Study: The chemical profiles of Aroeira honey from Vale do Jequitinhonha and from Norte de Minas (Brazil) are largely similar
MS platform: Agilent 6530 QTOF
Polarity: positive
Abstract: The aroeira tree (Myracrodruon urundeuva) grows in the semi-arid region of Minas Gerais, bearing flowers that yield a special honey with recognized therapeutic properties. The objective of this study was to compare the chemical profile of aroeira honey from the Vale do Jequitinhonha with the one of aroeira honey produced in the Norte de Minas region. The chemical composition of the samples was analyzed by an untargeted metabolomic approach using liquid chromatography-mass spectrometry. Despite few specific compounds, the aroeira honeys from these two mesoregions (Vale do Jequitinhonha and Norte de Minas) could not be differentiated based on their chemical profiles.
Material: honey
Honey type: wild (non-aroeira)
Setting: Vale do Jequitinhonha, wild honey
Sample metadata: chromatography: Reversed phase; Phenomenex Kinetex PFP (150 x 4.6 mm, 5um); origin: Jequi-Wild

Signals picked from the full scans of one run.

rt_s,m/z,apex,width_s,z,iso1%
186,445.797,9.7e2,23,-,-
187,258.132,3.5e3,12,-,-
187,128.108,3.3e3,4,-,-
187,122.096,2.6e3,3,-,-
187,292.103,2.5e3,5,-,-
187,274.092,2.3e3,6,-,-
187,109.943,1.4e3,5,-,-
187,336.067,1.3e3,4,-,-
187,122.968,1.2e3,7,-,-
187,361.167,1.2e3,8,-,-
187,247.043,1.1e3,7,-,-
187,299.121,1.0e3,3,-,-
187,107.070,1.0e3,8,-,-
187,226.072,1.0e3,3,-,-
187,295.036,1.0e3,7,-,-
187,238.071,2.1e3,5,-,-
187,255.268,1.2e3,4,-,-
187,673.218,9.8e2,6,-,-
188,168.066,3.8e3,6,-,-
188,146.085,1.5e3,3,-,-
188,166.959,1.3e3,13,-,-
188,320.097,1.2e3,4,-,-
188,382.139,1.9e3,4,-,-
188,160.098,1.6e3,7,-,-
188,318.095,1.2e3,5,-,-
188,427.078,1.0e3,8,-,-
188,156.959,1.0e3,10,-,-
189,180.975,1.6e3,23,-,-
189,497.061,1.3e3,7,-,-
189,196.953,1.2e3,24,-,-
189,361.162,1.1e3,5,-,-
189,223.063,1.0e3,18,-,-
189,182.964,9.9e2,5,-,-
189,227.050,9.7e2,10,-,-
189,170.080,1.3e3,4,-,-
189,235.082,1.1e3,8,-,-
190,114.092,1.8e3,7,-,-
190,235.137,1.7e3,6,-,-
190,451.143,1.5e3,13,-,-
190,254.996,1.3e3,9,-,-
